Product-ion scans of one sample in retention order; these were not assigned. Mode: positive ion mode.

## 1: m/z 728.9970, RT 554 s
<pre>
99.081[13%]
117.092[15%]
135.099[13%]
157.105[15%]
157.126[23%]
175.132[42%]
186.124[9%]
193.145[9%]
233.175[24%]
244.166[12%]
255.162[14%]
277.209[12%]
291.216[34%]
292.215[10%]
302.718[12%]
331.207[17%]
365.133[23%]
367.270[9%]
389.251[38%]
390.253[12%]
447.294[45%]
448.294[12%]
505.333[44%]
505.577[9%]
553.445[9%]
563.374[40%]
564.369[13%]
621.427[12%]
679.465[15%]
725.573[15%]
726.024[11%]
726.397[10%]
726.494[36%]
727.032[9%]
727.456[19%]
728.996[100%]
</pre>

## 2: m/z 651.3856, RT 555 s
<pre>
278.991[16%]
296.995[5%]
337.103[100%]
338.110[15%]
</pre>

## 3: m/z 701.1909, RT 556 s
<pre>
87.045[10%]
95.088[11%]
107.087[9%]
117.090[16%]
137.084[10%]
157.120[16%]
175.131[21%]
229.027[10%]
233.172[12%]
244.167[16%]
271.197[15%]
273.193[15%]
313.195[11%]
335.182[10%]
337.099[29%]
338.106[20%]
349.082[11%]
349.257[11%]
369.259[17%]
377.330[17%]
389.243[10%]
424.136[11%]
447.302[12%]
448.314[11%]
454.306[10%]
512.399[10%]
522.448[21%]
540.465[100%]
541.465[28%]
542.444[22%]
547.319[11%]
563.376[13%]
587.359[12%]
698.484[10%]
699.458[15%]
699.525[14%]
</pre>

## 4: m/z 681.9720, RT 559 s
<pre>
107.068[5%]
109.102[7%]
187.024[5%]
195.131[10%]
197.007[6%]
215.015[11%]
218.198[4%]
221.135[6%]
253.067[7%]
271.082[17%]
289.091[11%]
309.133[5%]
310.279[7%]
327.138[5%]
327.191[5%]
337.103[59%]
338.104[10%]
345.157[5%]
365.051[5%]
365.134[100%]
366.138[25%]
367.132[4%]
369.247[6%]
401.215[23%]
402.217[8%]
457.272[5%]
480.349[6%]
509.416[5%]
614.487[6%]
647.478[7%]
662.556[5%]
662.602[9%]
663.604[5%]
678.400[6%]
679.404[39%]
680.405[33%]
</pre>

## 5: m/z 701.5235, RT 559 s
<pre>
115.078[8%]
157.124[13%]
163.071[10%]
175.135[17%]
183.209[10%]
197.117[8%]
233.185[8%]
234.176[16%]
245.226[9%]
253.182[9%]
302.711[9%]
309.244[9%]
313.193[10%]
342.235[11%]
351.735[9%]
377.322[10%]
384.385[9%]
389.248[24%]
409.260[10%]
447.293[17%]
451.195[10%]
454.245[10%]
468.383[12%]
486.403[10%]
489.370[8%]
505.336[18%]
540.459[100%]
541.462[23%]
542.452[15%]
553.263[12%]
583.313[9%]
651.156[10%]
684.472[10%]
687.487[15%]
698.458[11%]
699.481[27%]
</pre>

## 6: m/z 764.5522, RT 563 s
<pre>
89.062[7%]
123.080[7%]
133.092[11%]
155.069[12%]
155.103[11%]
172.097[10%]
175.146[9%]
184.136[7%]
198.865[7%]
205.044[11%]
219.137[7%]
221.137[13%]
233.124[8%]
253.018[7%]
283.266[32%]
309.255[9%]
325.190[8%]
326.200[7%]
337.104[13%]
338.107[7%]
365.129[12%]
367.204[8%]
413.427[10%]
436.359[8%]
447.318[9%]
451.308[7%]
459.326[9%]
507.322[10%]
566.475[24%]
567.483[12%]
584.487[100%]
585.491[37%]
602.494[12%]
603.494[9%]
745.511[11%]
761.534[8%]
</pre>

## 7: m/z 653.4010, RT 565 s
<pre>
107.095[6%]
109.063[5%]
123.040[4%]
133.083[5%]
133.109[6%]
139.112[5%]
151.094[5%]
153.126[5%]
177.018[5%]
181.125[5%]
199.124[5%]
227.131[12%]
229.149[6%]
233.114[5%]
243.212[7%]
247.029[6%]
249.085[4%]
265.073[4%]
280.117[6%]
285.198[4%]
309.272[6%]
311.295[5%]
319.190[5%]
337.104[100%]
337.219[4%]
338.103[17%]
341.198[4%]
411.312[6%]
463.351[5%]
585.415[65%]
586.407[18%]
587.416[4%]
597.306[4%]
651.367[9%]
651.447[6%]
653.408[4%]
</pre>

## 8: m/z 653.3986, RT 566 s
<pre>
109.101[5%]
133.081[5%]
139.038[6%]
160.119[6%]
176.118[5%]
177.160[7%]
187.116[6%]
199.131[7%]
216.077[5%]
243.102[7%]
245.133[10%]
283.173[5%]
299.153[6%]
311.081[6%]
311.291[36%]
311.336[5%]
313.214[6%]
337.103[100%]
338.107[21%]
351.145[7%]
358.269[5%]
373.175[6%]
373.283[5%]
383.198[7%]
395.364[8%]
456.292[6%]
480.320[6%]
523.423[5%]
548.390[5%]
585.407[29%]
586.418[19%]
607.389[13%]
616.458[5%]
632.610[5%]
650.467[7%]
651.556[5%]
</pre>

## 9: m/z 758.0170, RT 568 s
<pre>
117.091[24%]
157.123[8%]
175.134[16%]
186.121[16%]
215.143[14%]
233.172[24%]
251.179[7%]
273.186[7%]
291.191[11%]
291.214[14%]
292.215[8%]
331.726[9%]
337.097[11%]
340.280[9%]
371.242[8%]
389.250[22%]
445.277[13%]
447.292[25%]
481.136[8%]
505.330[29%]
542.495[9%]
560.502[18%]
561.499[7%]
563.380[15%]
564.369[9%]
576.498[7%]
621.425[19%]
622.417[12%]
679.454[16%]
722.550[8%]
737.496[9%]
747.025[7%]
755.047[17%]
755.539[39%]
756.038[9%]
758.018[100%]
</pre>

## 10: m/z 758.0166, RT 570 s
<pre>
117.092[16%]
157.121[14%]
175.131[20%]
177.122[6%]
184.071[6%]
186.123[27%]
233.174[20%]
244.166[5%]
273.194[9%]
282.201[5%]
291.218[11%]
302.204[15%]
303.207[5%]
313.202[12%]
331.225[7%]
331.730[5%]
371.236[6%]
373.272[5%]
389.248[20%]
445.227[10%]
447.289[22%]
448.299[13%]
487.318[6%]
505.333[28%]
543.497[5%]
560.494[12%]
563.374[14%]
621.410[13%]
679.461[10%]
680.459[7%]
722.564[6%]
754.558[6%]
755.052[6%]
755.552[32%]
756.041[7%]
758.017[100%]
</pre>

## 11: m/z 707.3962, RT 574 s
<pre>
133.088[1%]
183.104[1%]
189.167[1%]
249.003[1%]
252.994[1%]
259.201[1%]
280.064[1%]
295.011[3%]
296.011[3%]
297.017[2%]
298.017[1%]
313.014[1%]
314.023[1%]
365.133[6%]
366.139[1%]
380.752[1%]
438.285[1%]
453.308[1%]
468.313[1%]
505.274[1%]
505.334[1%]
521.185[1%]
533.266[1%]
577.258[2%]
578.271[2%]
595.263[1%]
596.285[1%]
651.332[11%]
652.337[5%]
653.345[1%]
671.476[1%]
704.444[1%]
704.543[1%]
705.383[1%]
705.554[1%]
707.396[100%]
</pre>

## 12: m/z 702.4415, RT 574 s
<pre>
175.135[3%]
177.111[4%]
223.023[9%]
249.000[12%]
250.014[5%]
251.018[5%]
264.990[4%]
267.012[20%]
276.995[6%]
295.007[100%]
296.009[14%]
311.001[4%]
313.018[69%]
314.024[13%]
341.087[3%]
351.068[8%]
369.080[31%]
369.125[3%]
370.089[4%]
379.151[3%]
425.142[12%]
481.203[8%]
509.271[4%]
621.426[3%]
702.442[8%]
</pre>

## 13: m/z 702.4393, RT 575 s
<pre>
157.121[4%]
169.123[4%]
177.016[6%]
205.013[4%]
215.162[5%]
223.023[10%]
230.993[5%]
248.999[9%]
250.006[6%]
251.019[6%]
257.025[4%]
267.010[12%]
267.082[4%]
276.998[9%]
295.007[100%]
296.012[14%]
297.014[4%]
301.036[4%]
311.000[10%]
313.018[96%]
331.020[5%]
333.036[8%]
351.069[6%]
369.076[29%]
370.082[9%]
389.097[4%]
389.274[5%]
391.253[4%]
407.112[4%]
425.146[18%]
476.231[4%]
481.203[8%]
505.337[5%]
679.450[6%]
699.432[6%]
702.447[14%]
</pre>

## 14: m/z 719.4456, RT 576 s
<pre>
218.992[24%]
236.999[39%]
238.004[22%]
239.013[22%]
239.090[64%]
255.013[34%]
257.028[24%]
264.996[46%]
267.084[37%]
273.226[21%]
283.008[55%]
293.064[40%]
295.151[50%]
311.001[47%]
311.079[79%]
323.147[58%]
324.154[21%]
329.013[35%]
337.096[43%]
339.069[53%]
339.144[29%]
349.126[28%]
367.136[69%]
368.137[22%]
395.141[30%]
397.222[23%]
423.199[100%]
441.214[21%]
510.393[31%]
525.256[52%]
599.326[27%]
611.285[26%]
667.329[40%]
701.512[25%]
717.450[66%]
717.537[56%]
</pre>

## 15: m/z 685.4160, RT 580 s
<pre>
146.075[6%]
155.174[5%]
162.093[5%]
207.028[7%]
220.999[8%]
223.026[6%]
249.002[28%]
251.020[25%]
259.208[6%]
267.017[7%]
268.019[11%]
269.028[10%]
274.196[5%]
279.010[7%]
295.014[18%]
295.100[5%]
297.025[75%]
306.079[6%]
307.939[6%]
313.012[13%]
315.034[100%]
316.034[15%]
323.078[8%]
325.273[5%]
338.741[5%]
340.301[5%]
369.074[7%]
387.246[15%]
427.150[9%]
481.354[5%]
586.496[5%]
682.469[7%]
682.564[5%]
683.462[7%]
683.530[5%]
683.737[6%]
</pre>

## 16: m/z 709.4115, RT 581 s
<pre>
297.026[2%]
298.027[1%]
299.030[1%]
315.032[2%]
365.137[5%]
577.255[1%]
579.278[6%]
580.279[1%]
597.283[2%]
607.350[1%]
651.332[5%]
652.338[1%]
653.347[8%]
654.352[4%]
707.397[32%]
709.411[100%]
</pre>

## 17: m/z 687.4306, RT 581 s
<pre>
151.044[6%]
157.120[6%]
177.016[5%]
179.039[5%]
207.126[6%]
211.020[9%]
221.012[6%]
223.023[14%]
225.039[25%]
227.125[7%]
229.147[4%]
249.008[5%]
250.003[5%]
251.021[6%]
254.995[5%]
267.015[11%]
268.014[4%]
269.030[6%]
279.021[6%]
283.006[8%]
285.089[5%]
295.004[12%]
297.023[100%]
298.028[13%]
301.019[5%]
307.081[7%]
313.015[9%]
315.034[77%]
316.036[12%]
333.041[5%]
339.290[4%]
371.096[12%]
483.224[6%]
685.448[7%]
685.523[7%]
687.437[5%]
</pre>

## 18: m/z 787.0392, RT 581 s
<pre>
117.091[20%]
157.102[11%]
157.125[17%]
175.134[26%]
184.074[9%]
206.137[9%]
215.145[17%]
233.176[27%]
244.164[28%]
292.216[15%]
302.208[27%]
331.235[20%]
337.102[18%]
365.136[9%]
387.243[11%]
389.254[34%]
447.290[35%]
474.354[11%]
505.331[34%]
506.336[10%]
561.360[8%]
563.362[11%]
619.408[8%]
621.416[12%]
622.428[10%]
737.488[11%]
738.508[17%]
776.052[9%]
783.598[9%]
784.062[22%]
784.478[9%]
784.560[51%]
785.065[11%]
785.493[9%]
785.538[13%]
787.043[100%]
</pre>

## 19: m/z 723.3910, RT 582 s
<pre>
133.084[1%]
133.102[1%]
135.114[1%]
175.135[1%]
181.088[1%]
241.181[1%]
301.248[1%]
329.200[1%]
333.035[2%]
337.105[7%]
338.106[1%]
349.174[1%]
351.048[1%]
361.206[1%]
367.136[1%]
368.140[1%]
407.113[1%]
423.197[2%]
424.205[1%]
463.175[1%]
499.136[1%]
521.264[2%]
555.199[1%]
593.250[2%]
593.317[1%]
599.424[1%]
611.262[3%]
612.266[3%]
667.331[13%]
668.336[5%]
669.331[1%]
721.418[2%]
721.487[1%]
721.568[1%]
721.622[1%]
723.391[100%]
</pre>

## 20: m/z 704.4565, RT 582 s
<pre>
207.028[3%]
223.021[5%]
225.038[16%]
249.003[11%]
251.016[6%]
267.014[12%]
269.024[5%]
295.008[12%]
297.024[100%]
298.025[8%]
313.018[16%]
315.034[96%]
316.037[14%]
323.077[6%]
333.037[4%]
337.105[21%]
365.136[9%]
369.078[7%]
371.095[21%]
372.097[6%]
425.142[3%]
427.156[10%]
481.206[3%]
483.216[3%]
509.265[3%]
595.268[3%]
607.347[3%]
613.353[5%]
651.329[8%]
653.358[3%]
701.460[4%]
702.471[4%]
</pre>

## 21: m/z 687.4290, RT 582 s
<pre>
95.088[6%]
100.112[5%]
133.068[5%]
137.136[6%]
149.023[5%]
151.080[5%]
172.103[5%]
189.111[8%]
195.124[5%]
211.021[6%]
223.023[5%]
225.039[13%]
245.135[10%]
249.003[7%]
251.027[8%]
255.012[6%]
257.223[5%]
264.214[5%]
269.028[17%]
295.004[8%]
297.024[100%]
298.027[16%]
301.025[6%]
313.024[10%]
315.032[48%]
315.249[6%]
333.042[10%]
353.256[5%]
369.224[5%]
371.094[8%]
371.245[6%]
373.202[5%]
387.214[6%]
387.249[5%]
649.492[5%]
685.525[14%]
</pre>

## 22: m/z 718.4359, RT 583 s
<pre>
183.028[5%]
211.023[9%]
235.063[8%]
237.002[10%]
239.089[26%]
255.010[16%]
264.994[8%]
267.084[29%]
268.086[4%]
283.262[5%]
293.063[5%]
295.153[32%]
311.001[13%]
311.073[12%]
312.076[6%]
321.055[7%]
323.147[49%]
324.154[11%]
325.194[9%]
329.010[7%]
333.036[5%]
337.082[5%]
339.068[11%]
349.124[10%]
367.067[6%]
367.140[18%]
395.201[9%]
397.227[16%]
398.226[5%]
423.199[100%]
424.205[22%]
469.206[8%]
497.281[15%]
498.266[5%]
525.265[9%]
667.336[8%]
</pre>

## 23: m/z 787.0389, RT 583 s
<pre>
117.091[23%]
157.124[9%]
175.130[21%]
186.124[23%]
187.126[7%]
215.143[13%]
233.175[20%]
244.167[14%]
251.182[7%]
291.218[9%]
302.203[14%]
331.225[7%]
371.239[10%]
389.248[22%]
390.255[6%]
393.297[50%]
394.293[10%]
395.304[8%]
413.266[32%]
414.264[11%]
445.269[7%]
447.293[22%]
448.296[7%]
487.323[8%]
505.337[21%]
545.367[8%]
563.379[13%]
621.410[13%]
622.425[8%]
679.455[15%]
680.471[7%]
737.511[13%]
784.060[15%]
784.563[32%]
785.082[6%]
787.037[100%]
</pre>

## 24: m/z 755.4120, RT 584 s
<pre>
117.094[3%]
133.081[3%]
167.144[3%]
349.051[4%]
365.134[100%]
366.140[27%]
367.136[5%]
753.488[4%]
753.585[7%]
</pre>

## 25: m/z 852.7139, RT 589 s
<pre>
109.099[3%]
133.088[4%]
151.112[3%]
193.106[4%]
201.176[4%]
209.109[4%]
225.081[4%]
231.207[4%]
249.146[3%]
271.264[4%]
282.181[4%]
283.262[100%]
284.265[11%]
285.266[9%]
287.164[5%]
306.264[4%]
327.128[4%]
337.100[7%]
338.213[4%]
365.132[5%]
377.169[4%]
437.335[6%]
445.180[4%]
579.445[4%]
590.478[4%]
621.263[3%]
657.434[3%]
663.419[3%]
768.738[3%]
799.596[4%]
808.549[3%]
849.452[4%]
849.541[4%]
849.655[10%]
850.691[9%]
852.714[15%]
</pre>

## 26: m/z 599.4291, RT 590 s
<pre>
109.087[9%]
119.085[6%]
133.083[9%]
145.102[6%]
148.119[5%]
157.138[5%]
161.131[10%]
162.900[8%]
163.073[6%]
177.050[5%]
199.148[6%]
203.054[10%]
205.081[6%]
211.096[5%]
213.078[8%]
215.188[9%]
278.243[5%]
279.159[6%]
279.185[5%]
283.249[6%]
288.155[6%]
297.274[5%]
317.173[7%]
317.288[7%]
319.154[12%]
341.303[7%]
346.198[5%]
347.141[8%]
365.129[13%]
369.276[5%]
435.310[6%]
580.559[9%]
593.316[5%]
597.408[5%]
597.458[18%]
599.430[100%]
</pre>

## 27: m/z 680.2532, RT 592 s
<pre>
337.103[32%]
338.105[10%]
365.134[100%]
366.139[23%]
367.137[5%]
662.607[3%]
677.496[5%]
678.485[3%]
</pre>

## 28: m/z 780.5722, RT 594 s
<pre>
115.077[50%]
117.092[84%]
157.122[37%]
165.088[20%]
173.116[30%]
175.132[100%]
176.137[39%]
186.124[24%]
197.111[22%]
233.172[73%]
234.174[23%]
267.171[32%]
273.181[39%]
291.160[23%]
291.223[23%]
337.112[32%]
338.114[34%]
360.946[21%]
389.252[42%]
407.314[22%]
439.259[20%]
447.288[25%]
465.349[28%]
505.337[72%]
514.868[21%]
523.395[20%]
563.376[22%]
583.387[22%]
621.404[26%]
621.442[26%]
737.514[21%]
738.503[20%]
776.493[21%]
777.577[27%]
777.635[25%]
778.486[25%]
</pre>

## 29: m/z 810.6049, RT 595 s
<pre>
99.080[15%]
101.094[19%]
115.075[25%]
117.089[43%]
157.122[48%]
175.133[100%]
197.113[20%]
215.144[40%]
233.171[40%]
244.165[18%]
251.185[19%]
262.193[19%]
273.184[15%]
283.264[84%]
291.219[44%]
313.199[17%]
328.745[19%]
331.212[19%]
349.258[19%]
367.274[27%]
390.256[16%]
407.300[29%]
425.313[21%]
447.291[25%]
465.338[16%]
498.370[16%]
505.341[19%]
523.383[20%]
563.375[35%]
621.417[24%]
679.463[25%]
737.512[30%]
790.574[15%]
808.611[15%]
808.690[95%]
810.610[46%]
</pre>

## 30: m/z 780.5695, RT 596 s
<pre>
115.075[40%]
117.091[60%]
118.095[22%]
157.125[61%]
175.132[100%]
184.072[46%]
191.127[24%]
213.176[22%]
215.147[92%]
233.173[92%]
234.179[24%]
273.191[36%]
291.211[37%]
331.220[25%]
349.261[36%]
389.252[38%]
407.310[30%]
409.271[37%]
427.296[23%]
438.293[34%]
467.296[24%]
476.852[25%]
500.377[25%]
563.377[42%]
571.901[22%]
615.469[23%]
621.423[50%]
674.485[29%]
679.458[32%]
680.465[36%]
705.378[33%]
737.502[35%]
776.616[23%]
777.624[55%]
778.583[39%]
780.569[64%]
</pre>

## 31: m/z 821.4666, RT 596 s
<pre>
117.092[8%]
179.132[8%]
195.124[9%]
207.139[8%]
247.214[8%]
283.178[14%]
295.229[9%]
305.245[9%]
309.287[9%]
321.241[10%]
322.262[8%]
325.197[8%]
327.203[13%]
335.004[8%]
337.102[15%]
339.265[8%]
353.014[15%]
354.016[10%]
355.010[14%]
365.137[20%]
423.315[33%]
442.348[8%]
483.387[15%]
507.404[14%]
508.415[10%]
509.339[8%]
568.500[8%]
765.409[12%]
800.517[8%]
817.566[13%]
819.073[10%]
819.463[8%]
819.556[9%]
819.613[14%]
819.678[9%]
821.470[100%]
</pre>

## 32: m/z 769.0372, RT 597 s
<pre>
115.077[19%]
117.089[12%]
118.098[16%]
147.122[13%]
157.119[14%]
158.124[15%]
159.136[23%]
176.133[17%]
229.145[15%]
233.174[39%]
256.182[14%]
258.161[18%]
283.261[40%]
315.293[16%]
337.103[19%]
338.102[20%]
365.135[100%]
366.134[38%]
413.348[13%]
465.358[15%]
484.359[17%]
553.431[15%]
586.422[12%]
599.416[15%]
600.426[15%]
679.462[13%]
737.598[13%]
765.443[22%]
765.557[19%]
765.676[18%]
766.466[19%]
766.554[26%]
766.652[22%]
767.446[14%]
767.493[25%]
767.530[29%]
</pre>

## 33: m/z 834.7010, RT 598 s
<pre>
111.120[8%]
148.118[9%]
149.099[7%]
171.029[8%]
171.112[7%]
177.112[8%]
189.132[9%]
249.145[7%]
291.201[9%]
309.280[100%]
310.281[46%]
311.291[20%]
312.066[8%]
319.223[7%]
323.000[11%]
327.193[8%]
338.161[8%]
349.245[8%]
350.993[15%]
369.007[17%]
370.015[12%]
383.374[7%]
395.840[8%]
407.118[8%]
409.320[7%]
421.345[10%]
423.314[7%]
433.322[8%]
453.135[14%]
491.371[10%]
499.153[10%]
549.427[7%]
619.445[7%]
637.498[7%]
735.389[14%]
831.593[9%]
</pre>

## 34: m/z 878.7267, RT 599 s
<pre>
91.068[6%]
99.120[7%]
109.104[6%]
133.084[14%]
137.090[5%]
139.149[7%]
157.121[6%]
183.210[5%]
184.895[8%]
195.144[5%]
218.926[6%]
239.187[6%]
249.194[7%]
271.154[5%]
275.196[6%]
291.265[10%]
309.278[100%]
309.370[6%]
310.277[25%]
311.288[9%]
338.033[6%]
353.302[8%]
365.140[8%]
400.094[6%]
407.326[5%]
465.365[6%]
533.380[14%]
547.372[6%]
620.445[6%]
642.603[5%]
668.423[6%]
796.590[6%]
874.651[7%]
875.559[7%]
876.655[7%]
878.726[33%]
</pre>

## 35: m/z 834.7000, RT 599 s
<pre>
100.117[5%]
107.087[5%]
133.086[12%]
153.058[4%]
177.108[6%]
180.127[5%]
187.151[8%]
221.126[5%]
241.161[5%]
277.222[5%]
283.266[7%]
291.191[6%]
307.260[4%]
309.276[100%]
310.282[13%]
310.344[5%]
311.283[9%]
311.318[5%]
337.105[6%]
369.001[6%]
379.060[5%]
407.123[4%]
425.071[5%]
435.139[5%]
481.218[5%]
491.394[7%]
492.372[6%]
521.360[4%]
527.338[4%]
549.424[5%]
625.484[5%]
735.388[10%]
831.447[6%]
831.602[8%]
832.641[5%]
834.710[22%]
</pre>

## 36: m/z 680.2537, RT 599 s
<pre>
313.270[3%]
337.101[46%]
338.106[14%]
365.134[100%]
366.140[22%]
367.142[4%]
612.416[3%]
677.454[15%]
678.147[3%]
678.469[5%]
678.529[3%]
</pre>

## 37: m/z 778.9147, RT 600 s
<pre>
115.076[30%]
117.092[81%]
133.082[23%]
157.123[38%]
159.137[31%]
175.133[83%]
183.210[24%]
186.125[16%]
203.191[18%]
215.165[17%]
221.143[18%]
233.173[100%]
273.182[19%]
291.211[32%]
311.220[18%]
321.244[18%]
337.102[71%]
365.131[26%]
367.271[19%]
389.082[17%]
406.796[18%]
408.310[17%]
429.284[19%]
445.242[17%]
445.311[17%]
447.283[25%]
465.374[19%]
525.338[18%]
526.271[17%]
610.435[17%]
737.497[32%]
743.550[16%]
775.574[17%]
776.424[20%]
776.536[26%]
776.632[67%]
</pre>

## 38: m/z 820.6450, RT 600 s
<pre>
85.103[11%]
110.108[6%]
151.113[6%]
152.111[7%]
195.118[6%]
199.131[9%]
267.090[6%]
273.109[6%]
275.199[7%]
283.008[6%]
290.974[8%]
291.219[6%]
293.133[7%]
315.282[6%]
317.205[6%]
321.241[12%]
323.257[18%]
337.106[10%]
365.133[27%]
367.147[6%]
445.223[7%]
505.381[9%]
508.387[7%]
521.302[8%]
564.401[6%]
579.342[6%]
638.534[6%]
651.466[6%]
658.488[6%]
669.384[7%]
816.065[15%]
816.554[87%]
817.065[100%]
817.557[22%]
818.079[7%]
818.559[7%]
</pre>

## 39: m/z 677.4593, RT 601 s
<pre>
213.111[3%]
239.093[4%]
337.103[60%]
338.108[9%]
365.132[100%]
366.135[16%]
421.213[4%]
505.348[5%]
643.346[4%]
675.446[4%]
675.498[4%]
677.460[40%]
</pre>

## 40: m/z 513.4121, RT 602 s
<pre>
95.086[10%]
97.063[8%]
121.053[8%]
125.032[7%]
133.102[9%]
134.102[7%]
141.095[7%]
173.135[10%]
188.121[10%]
191.105[5%]
195.139[8%]
210.155[9%]
228.199[10%]
235.129[12%]
242.840[8%]
255.177[8%]
259.018[9%]
336.266[5%]
378.324[6%]
394.369[8%]
452.403[8%]
452.471[8%]
511.396[34%]
513.413[100%]
</pre>

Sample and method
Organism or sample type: Homo sapiens
MS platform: maXis
Study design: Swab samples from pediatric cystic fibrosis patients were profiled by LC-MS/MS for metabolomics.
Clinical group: pediatric cystic fibrosis
Method: maXis LC-MS/MS
Study: Pediatric CF samples
MassIVE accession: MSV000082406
